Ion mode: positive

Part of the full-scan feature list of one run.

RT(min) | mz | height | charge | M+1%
12.59 | 335.278 | 1.3e1 | - | -
12.59 | 101.014 | 1.0e1 | - | -
12.60 | 512.423 | 4.3e1 | - | -
12.60 | 451.370 | 2.2e1 | - | -
12.61 | 101.069 | 1.7e1 | - | -
12.61 | 137.966 | 1.1e1 | - | -
12.63 | 139.991 | 6.4e1 | - | -
12.63 | 482.418 | 1.1e1 | - | -
12.63 | 468.393 | 4.7e1 | - | -
12.63 | 243.887 | 2.4e1 | - | -
12.64 | 186.976 | 4.3e1 | - | -
12.66 | 143.963 | 4.1e1 | - | -
12.66 | 111.523 | 3.7e1 | - | -
12.66 | 117.962 | 1.4e1 | - | -
12.67 | 112.520 | 2.9e1 | - | -
12.67 | 223.993 | 1.7e1 | - | -
12.68 | 473.349 | 4.3e1 | - | -
12.68 | 101.506 | 1.1e1 | - | -
12.68 | 149.022 | 1.1e1 | - | -
12.70 | 517.386 | 2.6e1 | - | -
12.70 | 128.953 | 2.1e1 | - | -
12.70 | 138.967 | 1.3e1 | - | -
12.71 | 452.404 | 2.4e1 | - | -
12.71 | 100.013 | 1.9e1 | - | -
12.71 | 158.007 | 1.5e1 | - | -
12.71 | 438.380 | 1.4e1 | - | -
12.71 | 137.962 | 1.2e1 | - | -
12.73 | 141.960 | 4.7e1 | - | -
12.73 | 184.989 | 4.7e1 | - | -
12.73 | 484.393 | 1.0e1 | - | -
12.74 | 425.371 | 1.1e1 | - | -
12.74 | 165.987 | 2.1e1 | - | -
12.74 | 101.009 | 1.0e1 | - | -
12.75 | 140.995 | 3.3e1 | - | -
12.76 | 243.892 | 2.4e1 | - | -
12.76 | 430.332 | 1.9e1 | - | -
12.76 | 130.968 | 1.6e1 | - | -
12.76 | 495.401 | 1.0e1 | - | -
12.77 | 115.967 | 3.2e1 | - | -
12.78 | 112.964 | 1.1e1 | - | -
12.79 | 424.376 | 2.8e1 | - | -
12.79 | 438.391 | 1.8e1 | - | -
12.79 | 140.999 | 3.8e1 | - | -
12.79 | 184.987 | 3.7e1 | - | -
12.79 | 385.300 | 3.2e1 | - | -
12.80 | 158.966 | 4.2e1 | - | -
12.80 | 407.341 | 3.4e1 | - | -
12.80 | 363.315 | 3.2e1 | - | -
12.80 | 117.964 | 1.5e1 | - | -
12.80 | 153.960 | 1.2e1 | - | -
12.82 | 182.971 | 4.8e1 | - | -
12.82 | 142.990 | 2.1e1 | - | -
12.83 | 473.342 | 3.3e1 | - | -
12.83 | 115.969 | 3.0e1 | - | -
12.84 | 143.963 | 4.7e1 | - | -
12.84 | 114.016 | 1.1e1 | - | -
12.85 | 424.375 | 2.4e1 | - | -
12.85 | 101.510 | 1.6e1 | - | -
12.86 | 113.017 | 3.7e1 | - | -
12.87 | 128.954 | 1.6e1 | - | -
12.88 | 112.519 | 3.3e1 | - | -
12.88 | 338.275 | 3.2e1 | - | -
12.89 | 223.994 | 2.2e1 | - | -
12.89 | 364.333 | 2.0e1 | - | -
12.90 | 363.318 | 4.6e1 | - | -
12.90 | 565.208 | 1.5e1 | - | -
12.90 | 101.073 | 1.3e1 | - | -
12.91 | 241.889 | 3.0e1 | - | -
12.92 | 512.426 | 1.5e1 | - | -
12.92 | 153.965 | 1.0e1 | - | -
12.93 | 141.962 | 5.2e1 | - | -
12.93 | 243.894 | 3.1e1 | - | -
12.94 | 165.994 | 1.8e1 | - | -
12.95 | 531.269 | 1.5e1 | - | -
12.96 | 380.337 | 1.4e1 | - | -
12.96 | 510.308 | 2.1e1 | - | -
12.96 | 489.258 | 1.5e1 | - | -
12.97 | 100.012 | 2.2e1 | - | -
12.97 | 258.910 | 1.1e1 | - | -
12.98 | 125.965 | 1.1e1 | - | -
12.99 | 341.269 | 1.9e1 | - | -
12.99 | 125.974 | 1.3e1 | - | -
12.99 | 144.987 | 1.1e1 | - | -
13.00 | 140.995 | 3.8e1 | - | -
13.00 | 562.205 | 1.1e1 | - | -
13.01 | 385.297 | 3.1e1 | - | -
13.01 | 154.967 | 1.2e1 | - | -
13.01 | 184.987 | 5.4e1 | - | -
13.01 | 111.521 | 4.8e1 | - | -
13.01 | 319.290 | 1.7e1 | - | -
13.02 | 678.468 | 1.2e1 | - | -
13.04 | 115.968 | 3.5e1 | - | -
13.04 | 468.392 | 1.7e1 | - | -
13.04 | 245.880 | 1.0e1 | - | -
13.05 | 114.016 | 1.0e1 | - | -
13.06 | 465.235 | 1.7e1 | - | -
13.07 | 531.411 | 3.0e1 | - | -
13.07 | 429.321 | 2.4e1 | - | -
13.07 | 156.998 | 1.2e1 | - | -
13.08 | 531.402 | 2.9e1 | - | -
